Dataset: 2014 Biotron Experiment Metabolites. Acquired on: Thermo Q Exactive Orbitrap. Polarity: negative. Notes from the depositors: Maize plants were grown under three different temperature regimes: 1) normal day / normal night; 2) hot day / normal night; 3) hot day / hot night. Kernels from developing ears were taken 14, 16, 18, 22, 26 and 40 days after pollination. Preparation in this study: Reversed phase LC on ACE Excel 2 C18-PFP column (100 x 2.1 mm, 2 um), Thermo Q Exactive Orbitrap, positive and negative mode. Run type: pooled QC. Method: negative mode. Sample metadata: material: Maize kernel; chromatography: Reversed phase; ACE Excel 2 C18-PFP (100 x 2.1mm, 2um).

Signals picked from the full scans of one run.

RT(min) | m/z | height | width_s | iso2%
0.05 | 140.025 | 1.1e6 | 3 | -
0.05 | 143.036 | 7.7e5 | 3 | -
0.06 | 141.021 | 1.7e6 | 3 | -
0.06 | 120.020 | 1.3e6 | 3 | -
0.06 | 155.036 | 9.5e5 | 3 | -
0.06 | 154.028 | 5.7e5 | 3 | -
0.06 | 157.052 | 4.9e5 | 3 | -
0.06 | 144.020 | 4.9e5 | 3 | -
0.06 | 140.012 | 3.0e5 | 3 | -
0.06 | 158.036 | 2.2e5 | 4 | -
0.06 | 118.016 | 4.5e7 | 1 | -
0.06 | 127.026 | 2.8e7 | 1 | -
0.06 | 136.026 | 1.6e7 | 1 | -
0.06 | 117.021 | 1.3e7 | 1 | -
0.06 | 151.037 | 1.3e7 | 1 | -
0.06 | 93.020 | 1.3e7 | 1 | -
0.06 | 90.009 | 1.0e7 | 3 | -
0.06 | 112.015 | 8.0e6 | 1 | -
0.06 | 161.021 | 7.2e6 | 2 | -
0.06 | 160.038 | 7.0e6 | 1 | -
0.06 | 142.016 | 6.4e6 | 1 | -
0.06 | 94.004 | 6.1e6 | 1 | -
0.06 | 108.031 | 5.8e6 | 1 | -
0.06 | 107.036 | 5.5e6 | 1 | -
0.06 | 137.010 | 5.5e6 | 1 | -
0.06 | 145.027 | 5.2e6 | 1 | -
0.06 | 128.011 | 5.1e6 | 1 | -
0.06 | 111.031 | 4.9e6 | 1 | -
0.06 | 132.031 | 4.9e6 | 1 | -
0.06 | 135.043 | 4.5e6 | 1 | -
0.06 | 120.031 | 4.0e6 | 1 | -
0.06 | 150.042 | 3.6e6 | 1 | -
0.06 | 179.032 | 3.3e6 | 1 | -
0.06 | 154.037 | 3.0e6 | 1 | -
0.06 | 160.027 | 3.0e6 | 1 | -
0.06 | 185.033 | 2.9e6 | 1 | -
0.06 | 159.042 | 2.8e6 | 1 | -
0.06 | 155.021 | 2.6e6 | 1 | -
0.06 | 163.037 | 2.6e6 | 1 | -
0.06 | 169.048 | 2.5e6 | 1 | -
0.06 | 109.015 | 2.4e6 | 1 | -
0.06 | 121.016 | 2.3e6 | 1 | -
0.06 | 151.026 | 2.3e6 | 1 | -
0.06 | 131.036 | 2.3e6 | 3 | -
0.06 | 144.031 | 2.1e6 | 1 | -
0.06 | 135.031 | 2.1e6 | 1 | -
0.06 | 174.053 | 2.0e6 | 1 | -
0.06 | 146.011 | 2.0e6 | 1 | -
0.06 | 134.011 | 1.9e6 | 1 | -
0.06 | 108.020 | 1.6e6 | 1 | -
0.06 | 134.047 | 1.6e6 | 1 | -
0.06 | 146.047 | 1.5e6 | 1 | -
0.06 | 133.027 | 1.5e6 | 1 | -
0.06 | 145.016 | 1.5e6 | 1 | -
0.06 | 162.042 | 1.5e6 | 1 | -
0.06 | 123.031 | 1.4e6 | 1 | -
0.06 | 184.038 | 1.4e6 | 1 | -
0.06 | 174.042 | 1.3e6 | 1 | -
0.06 | 156.032 | 1.3e6 | 1 | -
0.06 | 126.031 | 1.3e6 | 2 | -
0.06 | 83.025 | 1.2e6 | 7 | -
0.06 | 148.026 | 1.2e6 | 1 | -
0.06 | 167.021 | 1.2e6 | 1 | -
0.06 | 163.026 | 1.2e6 | 2 | -
0.06 | 147.043 | 1.2e6 | 1 | -
0.06 | 169.027 | 1.1e6 | 1 | -
0.06 | 187.037 | 1.1e6 | 1 | -
0.06 | 122.036 | 1.0e6 | 2 | -
0.06 | 110.036 | 9.8e5 | 1 | -
0.06 | 124.015 | 9.6e5 | 1 | -
0.06 | 125.047 | 9.6e5 | 1 | -
0.06 | 171.042 | 9.3e5 | 1 | -
0.06 | 187.049 | 9.2e5 | 1 | -
0.06 | 133.016 | 9.2e5 | 1 | -
0.06 | 122.047 | 9.0e5 | 1 | -
0.06 | 121.052 | 9.0e5 | 1 | -
0.06 | 159.031 | 8.7e5 | 1 | -
0.06 | 109.999 | 8.5e5 | 1 | -
0.06 | 149.058 | 8.5e5 | 1 | -
0.06 | 194.032 | 8.0e5 | 2 | -
0.06 | 134.036 | 8.0e5 | 2 | -
0.06 | 119.036 | 7.9e5 | 1 | -
0.06 | 152.011 | 7.9e5 | 1 | -
0.06 | 124.027 | 7.6e5 | 1 | -
0.06 | 147.031 | 7.6e5 | 1 | -
0.06 | 186.053 | 7.2e5 | 1 | -
0.06 | 96.020 | 7.2e5 | 1 | -
0.06 | 132.020 | 6.9e5 | 3 | -
0.06 | 138.042 | 6.9e5 | 1 | -
0.06 | 82.040 | 6.8e5 | 1 | -
0.06 | 164.057 | 6.7e5 | 2 | -
0.06 | 158.047 | 6.7e5 | 1 | -
0.06 | 149.047 | 6.6e5 | 1 | -
0.06 | 183.042 | 6.6e5 | 1 | -
0.06 | 169.037 | 6.0e5 | 1 | -
0.06 | 198.053 | 5.9e5 | 1 | -
0.06 | 173.058 | 5.8e5 | 1 | -
0.06 | 184.026 | 5.6e5 | 1 | -
0.06 | 176.057 | 5.6e5 | 2 | -
0.06 | 150.031 | 5.5e5 | 2 | -
0.06 | 170.047 | 5.3e5 | 2 | -
0.06 | 121.004 | 5.3e5 | 4 | -
0.06 | 162.053 | 5.1e5 | 1 | -
0.06 | 181.037 | 5.1e5 | 1 | -
0.06 | 138.031 | 5.1e5 | 1 | -
0.06 | 172.038 | 5.0e5 | 1 | -
0.06 | 221.043 | 4.9e5 | 1 | -
0.06 | 168.031 | 4.8e5 | 3 | -
0.06 | 196.048 | 4.6e5 | 1 | -
0.06 | 186.042 | 4.5e5 | 1 | -
0.06 | 173.047 | 4.3e5 | 1 | -
0.06 | 185.058 | 4.2e5 | 1 | -
0.06 | 172.026 | 3.9e5 | 2 | -
0.06 | 110.047 | 3.7e5 | 1 | -
0.06 | 208.047 | 3.7e5 | 1 | -
0.06 | 211.048 | 3.5e5 | 1 | -
0.06 | 206.032 | 3.4e5 | 2 | -
0.06 | 133.052 | 3.4e5 | 4 | -
0.06 | 166.025 | 3.2e5 | 1 | -
0.06 | 172.063 | 3.1e5 | 1 | -
0.06 | 157.027 | 2.9e5 | 3 | -
0.06 | 162.031 | 2.9e5 | 1 | -
0.06 | 146.036 | 2.7e5 | 3 | -
0.06 | 164.047 | 2.5e5 | 2 | -
0.06 | 200.058 | 2.5e5 | 2 | -
0.06 | 95.025 | 2.4e5 | 4 | -
0.06 | 197.058 | 2.3e5 | 1 | -
0.06 | 148.015 | 2.3e5 | 2 | -
0.06 | 184.063 | 2.3e5 | 3 | -
0.06 | 183.054 | 2.3e5 | 3 | -
0.06 | 148.063 | 2.2e5 | 1 | -
0.06 | 129.030 | 2.0e5 | 2 | -
0.06 | 198.042 | 1.8e5 | 1 | -
0.07 | 116.929 | 1.1e7 | 1 | -
0.08 | 146.939 | 4.3e6 | 2 | -
0.08 | 106.041 | 4.0e6 | 1 | -
0.08 | 109.041 | 1.3e6 | 2 | -
0.08 | 148.052 | 6.2e5 | 1 | -
0.08 | 125.036 | 5.8e5 | 1 | -
0.08 | 124.052 | 5.5e5 | 2 | -
0.08 | 102.949 | 4.3e5 | 2 | -
0.08 | 121.041 | 3.5e5 | 1 | -
0.08 | 140.047 | 3.2e5 | 1 | -
0.08 | 152.046 | 3.1e5 | 2 | -
0.08 | 175.062 | 2.9e5 | 2 | -
0.08 | 114.020 | 2.8e5 | 5 | -
0.08 | 113.036 | 2.5e5 | 1 | -
0.09 | 190.928 | 5.6e6 | 2 | 7
0.09 | 187.929 | 4.4e6 | 1 | 11
0.09 | 143.939 | 2.7e6 | 1 | 11
0.09 | 154.974 | 1.6e6 | 1 | -
0.09 | 184.929 | 1.2e6 | 1 | -
0.09 | 152.978 | 9.5e5 | 32 | -
0.09 | 140.939 | 8.3e5 | 1 | -
0.09 | 258.916 | 7.9e5 | 4 | -
0.09 | 128.975 | 7.4e5 | 1 | -
0.09 | 186.932 | 5.1e5 | 1 | -
0.09 | 308.864 | 4.9e5 | 1 | -
0.09 | 336.858 | 4.4e5 | 1 | -
0.09 | 255.916 | 4.0e5 | 2 | -
0.09 | 143.924 | 3.6e5 | 1 | -
0.09 | 185.933 | 2.9e5 | 1 | -
0.09 | 142.942 | 2.5e5 | 1 | -
0.09 | 193.895 | 2.1e5 | 1 | -
0.09 | 181.929 | 2.1e5 | 1 | -
0.09 | 99.949 | 2.1e5 | 1 | -
0.09 | 320.886 | 4.4e5 | 2 | -
0.09 | 326.903 | 4.4e5 | 6 | 16
0.09 | 180.899 | 4.0e5 | 5 | -
0.09 | 394.891 | 2.3e5 | 4 | -
0.09 | 231.931 | 2.3e5 | 6 | -
0.10 | 100.004 | 6.4e5 | 11 | -
0.10 | 127.015 | 3.6e5 | 28 | -
0.10 | 117.046 | 3.2e5 | 7 | -
0.11 | 170.941 | 2.4e5 | 37 | -
0.13 | 112.999 | 1.4e6 | 54 | -
0.13 | 85.004 | 3.4e5 | 14 | -
0.17 | 91.003 | 4.6e6 | 8 | -
0.19 | 88.988 | 5.3e6 | 7 | -
0.22 | 146.961 | 1.9e5 | 10 | -
0.23 | 91.003 | 4.7e6 | 2 | -
0.24 | 164.927 | 2.4e5 | 33 | -
0.28 | 91.003 | 5.0e6 | 3 | -
0.31 | 91.003 | 5.0e6 | 2 | -
0.35 | 91.003 | 5.1e6 | 4 | -
0.42 | 110.970 | 3.8e5 | 45 | -
0.42 | 146.961 | 1.9e5 | 23 | -
0.44 | 88.988 | 7.1e6 | 15 | -
0.45 | 91.003 | 5.4e6 | 4 | -
0.48 | 198.936 | 1.2e6 | 37 | -
0.49 | 88.988 | 6.2e6 | 2 | -
0.53 | 91.003 | 5.5e6 | 5 | -
0.54 | 88.988 | 7.2e6 | 3 | -
0.54 | 156.975 | 7.5e5 | 45 | -
0.54 | 172.937 | 5.4e5 | 37 | -
0.54 | 116.983 | 4.2e5 | 35 | -
0.57 | 96.969 | 7.7e5 | 38 | -
0.60 | 91.003 | 5.3e6 | 2 | -
0.62 | 88.988 | 7.0e6 | 8 | -
0.62 | 91.003 | 5.5e6 | 1 | -
0.62 | 200.965 | 9.9e5 | 45 | -
0.65 | 164.957 | 6.1e5 | 40 | -
0.66 | 176.936 | 1.9e5 | 38 | -
0.68 | 226.966 | 6.1e5 | 4 | -
0.68 | 159.979 | 2.5e5 | 4 | 5
0.68 | 294.953 | 2.1e5 | 4 | 12
0.69 | 158.978 | 2.2e6 | 4 | 14
0.69 | 130.984 | 2.6e5 | 3 | 13
0.72 | 91.003 | 5.5e6 | 6 | -
0.72 | 246.945 | 1.9e5 | 39 | -
0.74 | 113.989 | 2.1e5 | 179 | -
0.76 | 220.939 | 2.4e5 | 7 | -
0.81 | 204.994 | 2.3e5 | 3 | -
0.81 | 105.017 | 2.3e5 | 3 | -
0.82 | 146.961 | 1.9e5 | 20 | -
0.86 | 88.988 | 5.4e6 | 8 | -
0.88 | 133.081 | 3.9e5 | 2 | -
0.88 | 201.068 | 3.1e5 | 2 | -
0.90 | 91.003 | 6.6e6 | 10 | -
0.90 | 178.977 | 2.0e5 | 197 | -
0.90 | 207.931 | 2.0e5 | 5 | -
0.90 | 198.936 | 1.7e6 | 377 | 7
0.90 | 235.926 | 3.9e5 | 4 | -
0.90 | 87.008 | 3.4e5 | 292 | -
0.90 | 132.868 | 1.8e5 | 35 | -
0.91 | 154.974 | 6.4e5 | 593 | -
0.94 | 164.927 | 3.3e5 | 79 | 29
0.94 | 104.954 | 2.0e5 | 21 | -
0.96 | 238.892 | 2.2e5 | 19 | -
0.97 | 164.957 | 8.2e5 | 715 | -
0.99 | 232.944 | 2.3e5 | 679 | -
0.99 | 142.996 | 2.0e5 | 11 | -
1.01 | 172.937 | 6.9e5 | 395 | -
1.03 | 75.008 | 6.0e5 | 18 | -
1.03 | 105.019 | 2.3e5 | 13 | -
1.06 | 170.941 | 2.7e5 | 367 | -
1.17 | 88.988 | 3.4e6 | 8 | -
1.23 | 118.998 | 2.8e5 | 10 | -
1.24 | 88.988 | 5.7e6 | 5 | -
1.27 | 118.998 | 1.9e5 | 8 | -
1.31 | 91.003 | 6.4e6 | 21 | -
1.36 | 88.988 | 7.4e6 | 7 | -
1.38 | 91.003 | 6.0e6 | 1 | -
1.45 | 88.988 | 7.1e6 | 2 | -
1.47 | 91.003 | 6.2e6 | 6 | -
1.51 | 88.988 | 8.0e6 | 4 | -
1.53 | 91.003 | 6.2e6 | 9 | -
1.55 | 88.988 | 7.2e6 | 5 | -
1.56 | 146.961 | 1.9e5 | 32 | -
1.64 | 91.003 | 6.1e6 | 3 | -
1.65 | 88.988 | 7.4e6 | 9 | -
1.69 | 91.003 | 6.0e6 | 2 | -
1.77 | 88.988 | 7.7e6 | 13 | -
1.80 | 91.003 | 6.2e6 | 6 | -
1.84 | 146.961 | 1.9e5 | 14 | -
1.97 | 88.988 | 7.0e6 | 2 | -
2.08 | 96.960 | 1.9e5 | 51 | -
2.11 | 91.003 | 6.7e6 | 11 | -
2.16 | 91.003 | 6.6e6 | 4 | -
2.23 | 88.988 | 7.2e6 | 5 | -
2.30 | 91.003 | 6.7e6 | 9 | -
2.35 | 91.003 | 6.8e6 | 9 | -
2.35 | 96.960 | 1.9e5 | 25 | -
2.37 | 88.988 | 8.2e6 | 13 | -
2.58 | 88.988 | 7.9e6 | 1 | -
2.66 | 91.003 | 6.8e6 | 14 | -
2.67 | 110.970 | 4.4e5 | 288 | -
2.68 | 88.988 | 8.2e6 | 7 | -
2.72 | 146.961 | 1.9e5 | 43 | -
2.76 | 91.003 | 7.0e6 | 7 | -
2.76 | 96.969 | 8.6e5 | 243 | -
2.82 | 88.988 | 8.7e6 | 3 | -
2.86 | 88.988 | 8.7e6 | 2 | -
2.95 | 188.912 | 1.9e5 | 302 | -
2.97 | 88.988 | 7.5e6 | 2 | -
3.00 | 88.988 | 8.4e6 | 6 | -
3.10 | 88.988 | 8.5e6 | 7 | -
3.20 | 91.003 | 7.1e6 | 27 | -
3.22 | 88.988 | 8.1e6 | 4 | -
3.39 | 91.003 | 6.8e6 | 5 | -
3.40 | 96.960 | 1.9e5 | 16 | -
3.49 | 88.988 | 9.0e6 | 3 | 1
3.52 | 312.942 | 2.1e5 | 284 | -
3.54 | 91.003 | 7.2e6 | 10 | -
3.64 | 112.999 | 4.1e5 | 220 | -
3.68 | 88.988 | 8.0e6 | 3 | -
3.71 | 88.988 | 8.2e6 | 2 | -
3.74 | 91.003 | 7.1e6 | 9 | -
3.77 | 88.988 | 8.6e6 | 6 | -
3.81 | 96.960 | 1.9e5 | 15 | -
3.84 | 88.988 | 8.0e6 | 3 | -
3.90 | 88.988 | 8.3e6 | 3 | -
3.94 | 91.003 | 7.3e6 | 7 | -
3.99 | 91.003 | 7.2e6 | 12 | -
3.99 | 88.988 | 9.0e6 | 2 | -
4.06 | 88.988 | 8.7e6 | 4 | -
4.11 | 88.988 | 8.1e6 | 6 | -
4.14 | 246.945 | 2.0e5 | 309 | -
4.21 | 88.988 | 8.2e6 | 2 | -
4.32 | 88.988 | 8.0e6 | 2 | -
4.40 | 91.003 | 7.4e6 | 22 | -
4.43 | 88.988 | 8.0e6 | 3 | -
4.51 | 88.988 | 8.8e6 | 5 | -
4.57 | 88.988 | 8.1e6 | 2 | -
4.57 | 96.960 | 2.0e5 | 10 | -
4.62 | 88.988 | 8.2e6 | 3 | -
4.62 | 218.946 | 2.0e5 | 303 | -
4.69 | 96.960 | 2.1e5 | 6 | -
4.75 | 88.988 | 8.8e6 | 8 | -
4.77 | 146.961 | 1.9e5 | 22 | -
4.86 | 88.988 | 8.0e6 | 2 | -
4.91 | 88.988 | 8.7e6 | 6 | -
4.95 | 96.960 | 1.9e5 | 8 | -
5.02 | 176.936 | 2.5e5 | 365 | -
5.04 | 91.003 | 7.7e6 | 31 | -
5.04 | 96.960 | 1.9e5 | 4 | -
5.05 | 96.969 | 8.3e5 | 21 | -
5.12 | 88.988 | 8.6e6 | 4 | -
5.17 | 92.007 | 1.9e5 | 15 | -
5.17 | 88.988 | 8.7e6 | 1 | -
5.18 | 96.960 | 1.8e5 | 12 | -
5.26 | 200.965 | 1.2e6 | 295 | -
5.26 | 156.975 | 9.5e5 | 310 | -
5.27 | 91.003 | 7.9e6 | 22 | -
5.27 | 96.969 | 8.4e5 | 6 | -
5.30 | 116.983 | 5.4e5 | 284 | -
5.35 | 92.007 | 1.9e5 | 6 | -
5.36 | 88.988 | 8.1e6 | 2 | -
5.41 | 96.960 | 1.9e5 | 6 | -
5.41 | 146.961 | 1.8e5 | 20 | -
5.49 | 88.988 | 8.5e6 | 2 | 1
5.57 | 88.988 | 8.0e6 | 2 | -
5.61 | 91.003 | 7.9e6 | 11 | -
5.62 | 88.988 | 8.1e6 | 2 | -
5.70 | 96.960 | 1.9e5 | 14 | -
5.71 | 88.988 | 7.5e6 | 4 | -
5.77 | 88.988 | 6.9e6 | 4 | -
5.84 | 88.988 | 6.7e6 | 3 | -
5.87 | 88.988 | 6.2e6 | 3 | -
5.87 | 96.960 | 1.9e5 | 8 | -
5.92 | 88.988 | 5.8e6 | 6 | -
5.92 | 92.007 | 1.9e5 | 10 | -
5.98 | 92.007 | 1.9e5 | 3 | -
5.99 | 96.960 | 1.9e5 | 5 | -
6.01 | 88.988 | 5.1e6 | 4 | -
6.08 | 88.988 | 4.5e6 | 7 | -
6.14 | 96.969 | 8.8e5 | 263 | -
6.18 | 96.960 | 1.9e5 | 3 | -
6.20 | 88.988 | 3.5e6 | 14 | -
6.21 | 92.007 | 1.9e5 | 20 | -
6.22 | 87.008 | 2.3e5 | 139 | -
6.43 | 96.960 | 2.1e5 | 5 | -
6.48 | 96.960 | 2.0e5 | 1 | -
6.50 | 88.988 | 1.9e6 | 3 | -
6.53 | 96.960 | 1.9e5 | 4 | -
6.63 | 96.960 | 1.9e5 | 11 | -
6.82 | 96.960 | 2.1e5 | 11 | -
7.01 | 92.007 | 2.1e5 | 43 | -
7.09 | 96.960 | 2.0e5 | 13 | -
7.13 | 92.007 | 2.1e5 | 5 | -
7.16 | 92.007 | 1.9e5 | 3 | -
7.18 | 96.960 | 2.0e5 | 6 | -
7.32 | 96.960 | 2.0e5 | 5 | -
7.41 | 96.960 | 1.9e5 | 2 | -
7.46 | 96.960 | 1.9e5 | 9 | -
7.56 | 92.007 | 2.2e5 | 24 | -
7.62 | 112.999 | 4.0e5 | 61 | -
7.62 | 96.960 | 2.0e5 | 9 | -
7.72 | 342.076 | 4.8e5 | 4 | -
7.73 | 274.089 | 9.7e5 | 4 | -
7.73 | 206.101 | 3.0e5 | 4 | -
7.79 | 96.960 | 2.0e5 | 4 | -
7.91 | 92.007 | 2.1e5 | 21 | -
7.91 | 96.960 | 1.9e5 | 2 | -
8.08 | 235.926 | 1.9e5 | 206 | -
8.12 | 91.003 | 9.9e6 | 206 | -
8.12 | 96.960 | 1.9e5 | 4 | -
8.20 | 92.007 | 2.3e5 | 21 | -
8.22 | 132.868 | 4.3e5 | 267 | -
8.25 | 96.960 | 1.9e5 | 8 | -
8.26 | 165.019 | 1.9e5 | 20 | -
8.29 | 134.865 | 2.8e5 | 186 | -
8.30 | 96.960 | 2.0e5 | 6 | -
8.32 | 87.008 | 1.9e5 | 14 | -
8.34 | 112.999 | 4.0e5 | 36 | -
8.35 | 92.007 | 2.3e5 | 13 | -
8.39 | 164.927 | 3.0e5 | 23 | -
8.41 | 96.960 | 1.9e5 | 4 | -
8.46 | 96.960 | 1.9e5 | 4 | -
8.52 | 87.008 | 2.0e5 | 37 | -
8.55 | 96.960 | 1.9e5 | 3 | -
8.59 | 146.961 | 1.9e5 | 5 | -
8.64 | 92.007 | 2.4e5 | 12 | -
8.64 | 96.960 | 2.0e5 | 7 | -
8.68 | 173.082 | 5.6e5 | 5 | -
8.72 | 96.960 | 2.0e5 | 2 | -
8.75 | 96.960 | 1.9e5 | 4 | -
8.78 | 164.927 | 3.0e5 | 18 | -
8.83 | 96.960 | 1.9e5 | 2 | -
8.85 | 164.927 | 2.9e5 | 26 | -
